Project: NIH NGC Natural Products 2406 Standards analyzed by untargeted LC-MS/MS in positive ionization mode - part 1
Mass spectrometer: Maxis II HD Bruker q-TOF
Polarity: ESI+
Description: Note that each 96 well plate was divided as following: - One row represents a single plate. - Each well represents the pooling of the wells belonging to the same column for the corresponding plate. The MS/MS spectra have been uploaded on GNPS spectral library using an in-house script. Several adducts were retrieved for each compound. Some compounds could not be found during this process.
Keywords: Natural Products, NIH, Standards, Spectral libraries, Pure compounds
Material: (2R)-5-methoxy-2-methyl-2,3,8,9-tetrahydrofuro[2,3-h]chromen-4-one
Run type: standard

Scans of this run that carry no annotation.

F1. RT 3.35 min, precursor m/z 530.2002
309.1107 (278), 335.0924 (999), 345.0737 (270), 351.0946 (300), 363.0816 (860), 381.0990 (536), 403.1173 (510), 481.1387 (805), 482.1530 (707), 513.1789 (320)

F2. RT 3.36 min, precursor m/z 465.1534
259.0760 (294), 264.0801 (311), 276.0743 (363), 277.0828 (477), 292.0729 (247), 317.0823 (315), 331.0978 (378), 332.1006 (253), 335.0969 (439), 347.0935 (999)

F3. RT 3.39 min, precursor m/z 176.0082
77.9894 (45), 86.0025 (300), 95.0092 (999), 95.9996 (102), 97.0063 (56), 104.0146 (514), 116.0059 (225), 125.0111 (162), 137.0040 (39), 146.0080 (180)

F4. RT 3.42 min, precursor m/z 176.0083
76.9973 (57), 86.0032 (488), 86.9968 (111), 95.0075 (999), 95.9986 (147), 104.0144 (489), 107.0004 (70), 107.9914 (58), 116.0061 (410), 125.0119 (206)

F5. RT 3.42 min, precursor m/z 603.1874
305.0805 (254), 347.0882 (816), 373.1013 (296), 375.0825 (999), 379.0741 (225), 393.1003 (584), 475.1395 (370), 476.1453 (225), 493.1492 (837), 494.1507 (345)

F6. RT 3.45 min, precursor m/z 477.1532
288.0792 (272), 303.0942 (250), 317.0757 (290), 319.0974 (313), 331.0932 (380), 343.0892 (178), 347.0916 (440), 359.0896 (999), 360.0888 (211), 385.1069 (346)

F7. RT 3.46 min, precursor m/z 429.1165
267.0622 (172), 295.0583 (215), 296.0685 (194), 297.0371 (250), 323.0544 (406), 337.0690 (151), 379.0784 (268), 397.0904 (999), 398.0911 (207), 429.1165 (186)

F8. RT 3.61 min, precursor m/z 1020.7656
317.0659 (220), 343.0814 (583), 344.0824 (154), 401.1240 (999), 402.1286 (202), 420.0948 (337), 457.0804 (187), 475.0941 (548), 839.1880 (525), 840.1937 (292)

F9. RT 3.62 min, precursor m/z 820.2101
317.0612 (219), 328.0540 (180), 343.0833 (767), 344.0819 (140), 401.1274 (999), 402.1268 (239), 420.1078 (138), 423.1038 (581), 457.0857 (320), 475.0886 (510)

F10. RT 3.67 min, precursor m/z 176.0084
86.0035 (337), 86.9930 (164), 95.0091 (999), 104.0133 (486), 107.0001 (122), 108.0112 (140), 116.0045 (440), 118.0007 (87), 125.0121 (328), 129.0062 (93)

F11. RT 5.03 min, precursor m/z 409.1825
72.0802 (71), 89.0408 (44), 116.0522 (570), 118.0705 (74), 128.1434 (95), 130.0666 (104), 172.1147 (999), 173.1193 (50), 204.0875 (476), 205.0943 (84)

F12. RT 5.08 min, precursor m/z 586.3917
115.0369 (163), 144.0648 (112), 158.0807 (338), 268.2974 (79), 282.3163 (225), 298.3133 (163), 322.3113 (230), 382.3311 (999), 383.3353 (146), 586.3831 (83)

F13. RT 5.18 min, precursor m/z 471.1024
72.0715 (81), 107.0511 (44), 116.0536 (276), 158.0053 (50), 172.1125 (762), 173.1105 (46), 204.0903 (43), 244.9794 (67), 286.0310 (47), 471.1031 (999)

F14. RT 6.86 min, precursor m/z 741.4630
327.0754 (187), 383.1404 (262), 439.2033 (484), 495.2689 (771), 496.2731 (203), 551.3280 (528), 607.3926 (560), 608.4051 (227), 663.4550 (999), 664.4590 (244)

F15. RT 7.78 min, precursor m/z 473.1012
114.0360 (83), 116.0503 (464), 117.0437 (61), 172.1141 (611), 173.1141 (184), 174.1095 (68), 202.9550 (49), 288.0259 (208), 397.1610 (83), 473.1003 (999)

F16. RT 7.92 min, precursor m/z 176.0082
76.9978 (44), 86.0027 (200), 86.9929 (86), 95.0091 (999), 95.9999 (101), 104.0134 (547), 116.0057 (317), 125.0098 (175), 137.0019 (53), 146.0065 (89)

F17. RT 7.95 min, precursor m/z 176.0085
86.0038 (289), 86.9928 (135), 95.0090 (999), 96.0020 (93), 104.0141 (574), 106.9987 (37), 116.0061 (434), 117.0018 (36), 125.0094 (93), 146.0066 (87)

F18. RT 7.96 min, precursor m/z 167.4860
88.0099 (192), 100.0013 (380), 101.0032 (189), 101.9746 (159), 101.9992 (999), 108.0164 (201), 110.0070 (180), 111.0018 (265), 117.0257 (145), 155.9532 (244)

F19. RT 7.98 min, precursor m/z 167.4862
88.0098 (420), 91.9877 (295), 92.9909 (303), 100.0002 (999), 100.9898 (441), 102.0013 (378), 108.0160 (273), 111.0007 (521), 120.9823 (286), 155.9539 (304)

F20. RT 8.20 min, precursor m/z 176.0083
77.9870 (62), 86.0032 (368), 86.9922 (155), 95.0085 (999), 95.9981 (53), 104.0143 (699), 116.0034 (103), 116.1394 (61), 125.0109 (89), 146.0048 (70)

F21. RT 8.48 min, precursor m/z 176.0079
79.0214 (97), 86.0066 (192), 86.9790 (57), 95.0086 (999), 95.9981 (113), 104.0134 (232), 105.0155 (55), 107.0005 (84), 116.0028 (152), 125.0102 (154)
